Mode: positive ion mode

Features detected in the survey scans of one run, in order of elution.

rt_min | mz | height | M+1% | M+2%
4.60 | 528.047 | 5.7e1 | - | -
4.63 | 961.359 | 5.2e1 | - | -
4.63 | 102.016 | 5.3e1 | - | -
4.64 | 503.181 | 7.4e1 | 29 | -
4.65 | 141.961 | 8.8e1 | - | -
4.65 | 154.989 | 4.3e1 | - | -
4.69 | 783.286 | 6.8e1 | 39 | -
4.71 | 374.138 | 6.6e1 | - | -
4.72 | 111.982 | 3.3e1 | - | -
4.74 | 113.965 | 1.5e2 | - | -
4.74 | 186.958 | 8.1e1 | - | -
4.78 | 464.205 | 7.8e1 | - | -
4.79 | 450.190 | 1.4e2 | 24 | -
4.79 | 155.072 | 1.4e2 | - | -
4.79 | 457.102 | 1.4e2 | - | -
4.79 | 257.102 | 9.7e1 | - | -
4.79 | 355.112 | 6.4e1 | - | -
4.79 | 179.071 | 4.3e1 | - | -
4.79 | 147.045 | 3.9e1 | - | -
4.79 | 454.051 | 3.8e1 | - | -
4.79 | 237.037 | 3.3e1 | - | -
4.79 | 473.066 | 8.1e1 | - | -
4.79 | 188.110 | 4.1e1 | - | -
4.81 | 154.989 | 3.8e1 | - | -
4.82 | 186.961 | 6.3e1 | - | -
4.86 | 392.038 | 1.4e2 | - | -
4.86 | 394.014 | 7.3e1 | - | -
4.86 | 412.007 | 7.1e1 | - | -
4.86 | 413.010 | 6.9e1 | 25 | -
4.86 | 1080.156 | 3.5e1 | - | -
4.86 | 664.108 | 3.5e1 | - | -
4.87 | 365.040 | 1.3e2 | - | -
4.87 | 395.004 | 1.2e2 | - | -
4.87 | 1414.199 | 1.1e2 | - | -
4.87 | 426.153 | 1.0e2 | 22 | -
4.87 | 1143.175 | 9.0e1 | - | -
4.87 | 1038.235 | 7.8e1 | - | -
4.87 | 619.060 | 7.5e1 | - | -
4.87 | 327.067 | 7.1e1 | - | -
4.87 | 229.979 | 6.6e1 | - | -
4.87 | 1413.200 | 6.1e1 | - | -
4.87 | 803.113 | 5.2e1 | 49 | -
4.87 | 1400.182 | 4.3e1 | - | -
4.87 | 372.125 | 4.1e1 | - | -
4.87 | 721.090 | 3.8e1 | - | -
4.87 | 438.029 | 3.4e1 | - | -
4.87 | 696.134 | 3.3e1 | - | -
4.88 | 681.150 | 1.5e2 | 41 | -
4.88 | 633.095 | 1.4e2 | 30 | -
4.88 | 363.063 | 1.3e2 | 15 | -
4.88 | 1059.122 | 1.2e2 | - | -
4.88 | 700.141 | 1.2e2 | - | -
4.88 | 719.094 | 1.1e2 | - | -
4.88 | 1073.133 | 1.1e2 | - | -
4.88 | 739.066 | 7.7e1 | - | -
4.88 | 531.101 | 7.3e1 | - | -
4.88 | 355.061 | 7.1e1 | - | -
4.88 | 665.116 | 6.7e1 | - | -
4.88 | 733.068 | 6.5e1 | - | -
4.88 | 700.614 | 5.8e1 | - | -
4.88 | 176.046 | 5.5e1 | - | -
4.88 | 369.095 | 5.5e1 | - | -
4.88 | 988.178 | 5.2e1 | - | -
4.88 | 541.106 | 5.1e1 | - | -
4.88 | 396.014 | 4.7e1 | - | -
4.88 | 499.064 | 3.7e1 | - | -
4.88 | 147.049 | 3.5e1 | - | -
4.89 | 513.083 | 1.0e2 | - | -
4.89 | 809.291 | 4.8e1 | - | -
4.90 | 825.294 | 6.7e1 | 42 | -
4.90 | 469.174 | 1.2e2 | - | -
4.90 | 440.003 | 3.5e1 | - | -
4.91 | 182.974 | 3.7e1 | - | -
4.93 | 182.980 | 3.5e1 | - | -
4.94 | 561.149 | 3.6e1 | - | -
4.95 | 386.144 | 3.4e1 | - | -
4.96 | 698.175 | 1.1e2 | 39 | -
4.96 | 379.040 | 1.1e2 | - | -
4.96 | 719.075 | 9.7e1 | - | -
4.96 | 1074.130 | 6.2e1 | - | -
4.96 | 393.994 | 6.1e1 | - | -
4.96 | 251.186 | 5.1e1 | - | -
4.96 | 175.041 | 1.2e2 | - | -
4.96 | 363.068 | 1.2e2 | - | -
5.01 | 371.197 | 4.6e1 | - | -
5.04 | 176.110 | 3.5e1 | - | -
5.05 | 191.034 | 4.9e1 | - | -
5.07 | 182.191 | 8.3e1 | - | -
5.07 | 111.984 | 3.8e1 | - | -
5.08 | 102.017 | 4.4e1 | - | -
5.11 | 559.184 | 6.7e1 | - | -
5.11 | 541.181 | 4.2e1 | - | -
5.11 | 612.104 | 4.2e1 | - | -
5.12 | 186.958 | 8.2e1 | - | -
5.13 | 191.143 | 4.6e1 | - | -
5.15 | 154.987 | 4.1e1 | - | -
5.18 | 518.014 | 1.5e2 | - | -
5.18 | 124.114 | 1.1e2 | - | -
5.18 | 400.141 | 8.2e1 | 19 | -
5.19 | 188.111 | 1.0e2 | 20 | -
